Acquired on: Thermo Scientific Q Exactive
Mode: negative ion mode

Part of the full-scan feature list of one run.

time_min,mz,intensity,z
8.07,118.041,1.6e5,-
8.07,236.075,1.5e5,-
8.07,255.822,1.2e5,-
8.07,257.819,1.1e5,-
8.08,411.107,5.1e5,1
8.08,193.013,4.1e5,-
8.09,325.159,4.0e5,-
8.09,276.977,2.7e5,-
8.09,85.029,2.5e5,-
8.09,114.031,1.9e5,-
8.09,355.116,1.9e5,1
8.09,293.078,1.7e5,-
8.09,195.010,1.5e5,-
8.09,272.034,1.4e5,-
8.09,128.999,3.0e5,-
8.09,225.026,2.2e5,-
8.09,130.996,2.2e5,-
8.09,322.149,1.4e5,1
8.09,118.969,1.3e5,-
8.10,297.031,2.0e5,-
8.10,130.957,1.6e5,-
8.10,319.139,8.4e5,1
8.10,148.040,2.5e5,-
8.10,261.097,1.9e5,-
8.10,287.964,1.3e5,-
8.11,155.911,7.5e5,-
8.11,305.056,3.4e5,-
8.11,191.019,2.6e5,-
8.11,175.001,2.5e5,-
8.11,166.050,1.2e5,-
8.11,142.998,7.3e5,1
8.11,157.908,6.2e5,-
8.11,190.037,5.6e5,-
8.11,194.045,4.1e5,1
8.11,150.056,3.0e5,-
8.11,205.049,2.8e5,-
8.11,274.002,2.8e5,-
8.11,243.098,2.1e5,-
8.11,195.088,2.1e5,-
8.11,210.982,2.0e5,-
8.11,321.112,1.6e5,-
8.11,296.028,1.3e5,-
8.12,173.004,6.4e5,-
8.12,329.152,2.7e5,1
8.12,173.009,2.1e5,-
8.12,155.865,1.3e5,-
8.12,158.846,1.2e5,-
8.12,265.037,1.2e5,-
8.13,110.975,2.3e5,-
8.13,220.032,1.7e5,-
8.13,208.985,6.0e5,-
8.13,192.030,2.5e5,1
8.13,226.012,2.4e5,-
8.13,135.894,1.8e5,-
8.13,262.058,1.4e5,-
8.14,183.930,4.7e5,-
8.14,246.056,2.6e5,-
8.14,341.032,2.0e5,-
8.14,153.868,1.8e5,-
8.14,71.013,1.4e5,-
8.14,213.051,1.2e5,-
8.14,170.024,1.2e5,-
8.14,146.024,1.1e5,-
8.14,164.836,5.8e5,-
8.14,224.067,3.7e5,1
8.14,375.130,1.1e5,-
8.15,258.055,8.2e5,-
8.15,105.989,5.7e5,-
8.15,136.891,5.0e5,-
8.15,80.965,4.0e5,-
8.15,294.032,3.7e5,1
8.15,435.151,1.3e5,-
8.19,223.028,2.3e5,-
8.22,255.232,7.3e5,-
8.23,373.034,1.6e5,1
8.24,101.060,3.4e5,-
8.28,73.029,7.5e5,1
8.28,87.045,2.4e5,-
8.31,309.043,2.5e5,-
8.31,243.134,2.0e5,1
8.31,632.300,2.7e5,1
8.31,321.051,1.4e5,-
8.32,273.066,3.8e5,1
8.32,162.042,3.4e5,-
8.32,249.097,8.9e5,1
8.32,254.015,4.0e5,-
8.33,111.020,3.0e5,-
8.33,236.004,1.2e5,-
8.33,255.118,3.0e5,-
8.35,94.980,5.9e5,-
8.35,155.009,4.3e5,1
8.35,252.108,1.1e5,-
8.36,156.018,1.4e5,-
8.37,336.062,1.1e5,-
8.38,186.103,3.2e5,-
8.39,187.861,1.2e5,-
8.39,97.965,1.1e5,-
8.39,250.047,1.3e5,-
8.39,106.041,1.2e5,-
8.41,89.051,1.9e5,-
8.41,103.073,1.1e5,-
8.43,130.051,2.5e5,-
8.45,276.066,1.9e5,-
8.46,130.087,2.7e5,-
8.49,88.997,3.0e5,-
8.49,267.095,2.3e5,-
8.50,124.984,4.2e5,-
8.50,89.050,2.7e5,-
8.50,103.006,2.2e5,-
8.50,103.072,2.2e5,-
8.50,263.113,2.0e5,1
8.50,127.001,1.3e5,-
8.51,176.002,4.0e5,-
8.51,89.051,3.6e5,-
8.51,307.112,1.3e5,-
8.53,103.006,3.0e5,-
8.54,90.027,7.5e5,-
8.55,103.074,3.3e5,-
8.55,187.042,2.0e5,-
8.56,201.057,2.8e5,-
8.56,91.028,1.5e5,-
8.57,88.998,3.5e5,-
8.57,171.027,1.2e5,-
8.57,185.043,2.5e5,-
8.59,180.041,1.1e5,-
8.59,89.051,3.0e5,-
8.62,103.074,3.0e5,-
8.62,89.052,2.5e5,-
8.65,188.955,1.2e5,-
8.66,83.025,5.0e5,-
8.66,235.072,1.7e5,1
8.67,88.998,1.9e5,-
8.69,144.103,2.7e5,-
8.70,99.008,4.2e5,1
8.70,164.137,2.6e5,-
8.71,129.019,8.9e5,-
8.71,174.016,2.9e5,-
8.71,214.021,2.0e5,-
8.72,267.073,3.5e5,-
8.73,189.124,1.3e5,-
8.73,164.139,3.9e5,-
8.74,164.002,3.2e5,-
8.75,85.999,4.8e5,-
8.75,138.019,4.4e5,-
8.76,143.107,3.2e5,-
8.76,119.947,5.0e5,-
8.76,121.944,1.7e5,-
8.79,164.003,4.3e5,-
8.79,217.998,1.2e5,-
8.79,164.137,5.4e5,-
8.80,116.071,1.6e5,-
8.81,130.051,3.0e5,-
8.81,88.040,2.4e5,-
8.82,116.050,3.4e5,-
8.83,201.088,1.4e5,-
8.83,106.041,1.2e5,-
8.85,88.040,5.6e5,-
8.85,157.123,5.2e5,-
8.85,218.203,3.7e5,-
8.86,92.034,2.7e5,-
8.86,203.176,1.5e5,-
8.87,219.077,3.4e5,-
8.88,138.019,4.2e5,-
8.88,112.985,1.5e5,-
8.89,364.123,1.9e5,1
8.89,244.099,1.4e5,-
8.90,143.107,3.2e5,-
8.90,445.199,7.3e5,-
8.90,119.050,1.2e5,-
8.90,346.015,1.1e5,-
8.91,148.048,3.2e5,-
8.91,244.082,1.3e5,-
8.91,299.070,1.1e5,-
8.91,119.035,2.3e5,-
8.91,72.009,1.1e5,-
8.92,88.040,8.8e5,1
8.92,300.106,2.8e5,-
8.92,459.195,2.0e5,-
8.92,444.203,1.9e5,-
8.92,85.999,4.6e5,-
8.92,446.202,1.3e5,-
8.93,164.137,7.8e5,-
8.93,321.080,2.0e5,-
8.93,334.020,1.3e5,-
8.93,204.079,1.2e5,-
8.94,276.061,7.0e5,-
8.94,119.035,2.8e5,-
8.94,219.209,1.2e5,-
8.94,322.076,6.8e5,1
8.94,278.058,2.3e5,-
8.94,142.066,1.6e5,-
8.95,303.029,3.9e5,1
8.95,101.060,3.5e5,-
8.95,115.076,3.1e5,-
8.95,280.949,1.4e5,-
8.96,119.035,3.5e5,-
8.96,285.085,2.3e5,-
8.96,281.248,1.7e5,-
8.96,157.077,1.2e5,-
8.96,385.072,1.1e5,-
8.97,218.203,6.3e5,-
8.97,101.024,5.4e5,-
8.98,85.999,4.6e5,-
8.98,101.060,3.2e5,-
8.98,181.073,1.9e5,-
8.99,138.019,4.5e5,-
8.99,165.143,1.1e5,-
9.00,239.059,1.5e5,-
9.01,218.209,3.0e5,-
9.01,165.006,1.1e5,-
9.03,116.050,5.1e5,-
9.03,146.045,1.2e5,-
9.04,158.061,3.3e5,-
9.04,261.041,2.2e5,-
9.04,368.161,2.0e5,-
9.04,306.083,1.4e5,-
9.05,203.174,1.8e5,-
9.05,72.009,1.2e5,-
9.05,218.003,2.0e5,-
9.06,85.999,5.0e5,-
9.06,224.027,1.3e5,-
9.06,138.019,4.2e5,-
9.06,101.060,3.5e5,-
9.06,247.078,1.5e5,-
9.07,148.048,4.2e5,-
9.07,115.040,3.7e5,-
9.07,92.928,3.3e5,-
9.07,194.045,3.1e5,-
9.07,329.150,2.4e5,-
9.07,200.048,2.1e5,-
9.07,119.050,1.8e5,-
9.07,141.070,1.1e5,-
9.08,119.035,7.9e5,-
9.08,199.037,6.3e5,1
9.08,165.068,4.0e5,1
9.08,130.134,7.8e5,-
9.08,222.030,3.5e5,-
9.08,351.132,2.4e5,1
9.08,390.143,1.1e5,-
9.09,130.040,5.8e5,-
9.09,584.204,1.2e5,-
9.09,202.992,1.1e5,-
9.09,586.212,1.1e5,-
9.10,73.029,4.7e5,-
9.10,260.059,4.2e5,-
9.10,72.009,1.1e5,-
9.11,85.999,5.0e5,-
9.11,118.066,1.5e5,-
9.12,259.129,1.3e5,-
9.12,146.061,1.1e5,-
9.13,144.045,1.7e5,-
9.13,210.931,1.8e5,-
9.13,226.012,1.7e5,-
9.13,325.088,1.3e5,-
9.14,94.980,6.5e5,-
9.14,232.068,1.2e5,-
9.14,72.009,1.1e5,-
9.14,74.024,1.1e5,-
9.15,73.029,4.5e5,-
9.15,101.060,2.9e5,-
9.15,217.999,2.2e5,-
9.15,205.050,1.1e5,-
9.16,218.002,2.2e5,-
9.17,438.217,1.1e5,-
9.17,249.049,1.1e5,-
9.19,73.029,4.3e5,-
9.20,139.014,1.4e5,-
9.20,276.061,1.1e5,-
9.21,101.061,2.6e5,-
9.21,74.024,1.4e5,-
9.21,284.096,1.1e5,-
9.21,249.097,3.6e5,1
9.21,217.999,2.9e5,-
9.21,140.962,1.1e5,-
9.22,218.208,2.4e5,-
9.24,255.118,1.3e5,-
9.24,295.166,1.2e5,-
9.24,302.106,4.0e5,-
9.24,271.047,2.8e5,-
9.26,164.139,6.5e5,1
9.26,225.055,1.4e5,-
9.27,116.035,3.0e5,-
9.27,317.148,2.5e5,-
9.28,152.996,2.2e5,-
9.28,141.070,1.1e5,-
9.29,92.928,3.4e5,-
9.29,260.023,1.7e5,-
9.29,160.842,3.9e5,-
9.29,209.949,3.6e5,1
9.30,123.902,1.3e5,-
9.30,93.046,5.5e5,1
9.31,164.137,5.3e5,-
9.32,164.139,4.6e5,-
9.32,85.999,5.3e5,-
9.32,167.013,2.1e5,-
9.33,130.051,8.2e5,1
9.33,119.035,6.4e5,1
9.33,116.972,2.2e5,-
9.34,180.981,1.5e5,-
9.36,74.024,3.5e5,-
9.36,196.994,1.7e5,-
9.36,138.019,4.5e5,-
9.36,141.070,1.1e5,-
9.37,215.103,3.8e5,1
9.37,196.024,1.2e5,-
9.38,134.047,5.1e5,-
9.38,73.029,4.0e5,-
9.38,167.065,1.2e5,-
9.39,130.136,8.0e5,-
9.39,175.001,1.7e5,-
9.40,94.980,6.8e5,-
9.40,203.023,3.6e5,1
9.40,235.953,2.8e5,-
9.40,278.000,2.1e5,-
9.40,150.055,1.5e5,-
9.40,250.981,1.5e5,-
9.40,76.970,1.2e5,-
9.40,321.130,1.1e5,-
9.41,173.008,1.5e5,-
9.41,588.218,8.0e5,1
9.41,585.208,2.8e5,1
9.41,251.115,1.3e5,-
9.42,103.040,4.0e5,-
9.42,200.023,2.7e5,-
9.42,587.215,1.5e5,-
9.42,139.984,1.2e5,-
9.43,224.165,4.3e5,1
9.43,336.148,2.4e5,-
9.43,175.018,1.3e5,-
9.44,162.839,3.5e5,-
9.44,269.126,2.6e5,-
9.44,124.984,2.2e5,-
9.44,191.019,2.0e5,-
9.44,190.036,1.6e5,-
9.44,165.022,1.3e5,-
9.45,85.999,5.3e5,-
9.45,120.016,1.4e5,-
9.45,119.947,4.1e5,-
9.45,208.934,3.7e5,-
9.45,215.014,1.6e5,-
9.45,87.020,1.6e5,-
9.46,215.065,3.6e5,1
9.46,217.003,3.2e5,-
9.46,92.975,1.8e5,-
9.46,267.090,1.2e5,-
9.46,262.185,1.2e5,-
9.47,286.088,3.0e5,-
9.47,172.957,2.7e5,-
9.47,414.245,1.6e5,1
9.47,300.167,1.5e5,-
9.47,284.167,1.4e5,-
9.47,343.172,2.9e5,1
9.47,338.164,1.6e5,-
9.47,100.004,1.2e5,-
9.47,164.836,1.2e5,-
9.48,261.181,8.3e5,-
9.48,156.990,5.2e5,-
9.48,188.046,4.8e5,-
9.48,116.035,4.6e5,-
9.48,115.040,4.2e5,-
9.48,168.066,3.8e5,-
9.48,122.033,1.9e5,-
9.48,99.008,1.5e5,-
9.48,285.157,1.4e5,-
9.48,77.015,1.2e5,-
9.48,140.964,1.1e5,-
9.48,119.947,4.0e5,-
9.48,199.055,2.7e5,-
9.48,102.019,2.3e5,-
9.48,145.025,2.0e5,-
9.48,322.114,1.5e5,-
9.48,154.947,1.4e5,-
9.49,119.035,5.4e5,-
9.49,190.042,1.5e5,-
9.49,270.119,1.3e5,-
9.49,141.071,1.2e5,-
9.49,85.999,5.1e5,-
9.49,131.042,2.6e5,-
9.49,357.109,2.5e5,-
9.49,71.013,1.2e5,-
9.50,272.099,4.4e5,-
9.50,95.025,1.2e5,-
9.51,131.139,2.0e5,-
9.52,88.004,3.2e5,-
9.52,313.086,1.4e5,-
9.53,203.103,1.8e5,-
9.53,224.067,1.1e5,-
9.53,106.041,1.3e5,-
9.54,196.061,7.4e5,1
9.54,261.028,5.8e5,-
9.54,116.035,5.1e5,-
9.54,319.094,1.5e5,-
9.54,350.109,7.5e5,1
9.54,116.928,6.9e5,-
9.54,185.022,5.5e5,-
9.54,173.081,4.7e5,-
9.54,196.072,4.6e5,-
9.54,344.098,3.8e5,-
9.54,317.048,3.3e5,-
9.54,175.024,2.2e5,-
